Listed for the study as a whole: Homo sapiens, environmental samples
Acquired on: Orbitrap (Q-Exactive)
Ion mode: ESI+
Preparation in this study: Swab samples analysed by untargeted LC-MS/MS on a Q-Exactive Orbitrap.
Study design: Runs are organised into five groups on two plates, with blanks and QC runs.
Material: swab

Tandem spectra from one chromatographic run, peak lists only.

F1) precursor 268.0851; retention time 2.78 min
95.0867:2 105.0350:7 121.1019:2 171.0350:5 189.0461:6 209.0516:6 209.1186:2 227.0586:45 228.0651:3 245.0463:5 245.0693:100 246.0725:13 263.0798:48 264.0877:8

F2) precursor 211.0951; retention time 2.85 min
81.0710:8 91.0552:6 95.0503:6 99.0452:16 99.9881:13 105.0338:55 107.0867:8 137.0608:7 149.0595:100 150.0648:6 153.0918:10 192.1036:6 193.1252:7 211.0974:14

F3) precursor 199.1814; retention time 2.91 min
88.9697:16 95.0505:14 100.0760:39 125.0038:14 125.9625:16 128.9508:100 135.9452:28 140.0464:27 146.9611:77 153.9578:18 158.9610:34 176.9734:15 194.9459:10 199.1806:47

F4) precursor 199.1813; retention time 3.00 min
83.0868:12 88.9689:21 95.0504:13 100.0760:41 125.0025:21 125.9623:13 128.9507:100 135.9451:39 140.0465:28 146.9611:74 153.9560:25 158.9612:38 176.9744:19 199.1805:63

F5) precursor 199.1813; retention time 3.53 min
88.9698:19 95.0505:18 100.0760:57 107.0868:14 114.0562:15 128.9508:100 135.9455:42 140.0468:44 146.9611:73 153.9557:34 155.0720:16 158.9610:41 176.9747:18 199.1806:67

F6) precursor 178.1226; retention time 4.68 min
88.0230:4 91.0556:15 95.0618:18 105.0714:3 119.0507:54 120.0548:5 121.0664:4 133.0650:7 137.0839:79 147.0458:25 155.9767:3 161.0618:12 172.9540:3 178.1251:100

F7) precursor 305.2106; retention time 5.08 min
90.9777:8 95.0869:16 109.1026:18 121.1027:7 137.0977:24 179.1082:7 189.1292:6 241.1984:7 259.2090:9 269.1921:9 287.2051:29 288.2050:7 289.2196:15 305.2097:100

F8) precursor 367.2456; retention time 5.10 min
109.1021:5 121.1022:7 233.1906:5 321.2386:56 322.2483:10 327.1968:8 367.2434:100

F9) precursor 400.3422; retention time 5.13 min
85.1026:2 111.0446:3 116.0715:4 129.0561:4 147.0661:3 162.0825:2 172.1330:100 173.1383:8 232.7738:3 236.9430:2 284.2579:58 285.2655:12 296.2976:3 400.3420:96

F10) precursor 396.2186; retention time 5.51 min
89.0612:7 121.0662:8 189.0081:6 309.1560:10 327.1671:8 333.1562:6 335.1659:33 336.1762:9 337.1818:100 338.1849:27 353.1821:6 355.1924:77 356.1959:23 373.1970:8

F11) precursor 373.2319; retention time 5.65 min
90.9771:57 95.0851:2 109.1012:1 201.1275:3 327.2265:100 328.2300:25 329.2431:5 339.2314:2 373.2322:21

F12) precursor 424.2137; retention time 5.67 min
149.0250:4 185.0127:2 243.0715:3 333.1505:7 335.1662:38 336.1760:10 337.1818:100 338.1851:30 339.1837:6 353.1781:10 355.1924:89 356.1951:26 365.2134:4 378.2155:4

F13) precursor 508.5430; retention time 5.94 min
85.0774:1 85.1023:3 88.0768:1 89.0149:1 89.0610:2 102.0923:1 110.0722:1 133.0868:1 256.2672:6 257.2714:1 270.2820:1 284.2982:2 492.5549:1 508.5421:100

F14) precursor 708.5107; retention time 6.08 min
327.0785:7 383.1399:24 384.1440:8 439.2024:52 440.2060:15 495.2650:100 496.2687:42 497.2810:5 551.3273:45 552.3311:16 607.3898:38 608.3943:20 663.4525:28 664.4559:19

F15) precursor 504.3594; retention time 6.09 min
108.0537:4 128.1042:5 193.9256:5 235.0509:36 244.8736:5 291.1139:49 292.1212:10 347.1762:100 348.1827:33 372.2621:4 403.2384:52 404.2495:21 459.3106:29 460.3079:8

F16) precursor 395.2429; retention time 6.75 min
85.0769:5 107.9053:5 108.9388:4 112.9939:4 189.0077:5 269.1602:4 303.2325:10 331.1834:9 349.2346:49 350.2420:9 395.2404:100

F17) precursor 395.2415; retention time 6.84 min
85.0771:5 89.0606:2 110.0719:5 112.0879:3 151.0986:3 159.1194:3 174.9923:5 262.7430:3 277.9836:3 303.2343:13 349.1957:5 349.2340:39 350.2408:10 395.2401:100

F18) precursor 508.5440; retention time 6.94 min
88.0766:1 89.0604:1 102.0923:1 104.9504:1 113.8605:1 126.1042:1 256.2670:7 284.2982:4 285.3015:1 384.1984:1 418.7923:1 466.1465:1 499.6907:1 508.5434:100

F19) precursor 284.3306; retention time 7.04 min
80.9490:2 95.0863:2 103.0764:1 110.0727:4 116.9733:4 148.0886:1 202.1114:2 233.9024:5 240.2316:10 243.1370:2 253.0884:3 261.0447:1 261.8989:6 284.3305:100

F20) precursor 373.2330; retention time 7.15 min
90.9771:73 109.1033:5 151.8719:5 239.1049:6 327.2264:100 328.2364:26 373.2376:21

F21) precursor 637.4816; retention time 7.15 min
85.0769:9 177.1290:10 219.1032:9 233.1900:64 295.1730:20 349.2210:22 395.2238:18 405.3039:21 433.2793:20 451.2896:9 563.4187:30 564.4205:9 619.4700:100 620.4737:63

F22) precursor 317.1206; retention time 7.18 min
80.9490:14 82.9460:4 90.9777:4 97.0769:3 100.1209:2 109.0767:2 110.0728:3 112.0877:3 122.0721:3 134.0722:2 149.0613:4 150.0641:3 277.9456:3 317.1201:100

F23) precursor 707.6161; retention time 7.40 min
273.3040:1 311.9893:1 331.7362:1 334.8919:1 439.2080:1 480.0020:1 483.4424:1 495.2705:2 496.2767:1 626.5421:1 707.6152:100

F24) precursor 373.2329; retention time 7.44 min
90.9771:78 109.1191:2 155.0390:3 158.9651:4 274.0377:3 291.2943:3 297.0499:3 315.1921:3 327.1926:7 327.2267:100 328.2353:24 329.2436:3 373.2357:25

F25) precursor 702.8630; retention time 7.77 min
90.9771:41 158.9639:49 159.9675:1 226.9512:100 227.9546:4 294.9384:7 362.9256:18 363.9286:1 430.9128:5

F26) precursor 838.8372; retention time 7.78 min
80.9489:5 89.0607:2 90.9771:41 133.0867:1 158.9640:40 216.9259:7 226.9298:5 226.9512:100 227.9576:2 294.9428:7 296.8711:2 362.9251:25 430.9132:19 836.7986:2

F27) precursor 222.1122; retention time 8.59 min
91.0554:14 113.9649:19 119.0507:29 137.9657:17 141.9602:13 155.9767:100 156.9847:31 159.9713:16 163.0412:17 174.9956:14 177.9589:58 178.1250:24 200.9722:78 222.1158:75

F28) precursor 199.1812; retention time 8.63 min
88.9688:15 95.0505:13 100.0761:28 128.9507:100 131.9756:12 135.9452:44 140.0468:29 146.9610:63 153.9578:25 155.9744:23 158.9609:37 177.9560:20 194.9432:23 199.1809:29

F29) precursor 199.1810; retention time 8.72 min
88.9690:21 100.0761:29 128.9507:100 131.9743:17 135.9452:37 140.0468:30 146.9612:66 153.9560:20 155.9746:24 158.9633:38 176.9837:19 177.9587:20 194.9433:32 199.1808:34

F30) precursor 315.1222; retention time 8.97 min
95.0502:1 105.0351:18 130.9332:1 149.0619:100 150.0652:12 185.8451:1 293.8724:1
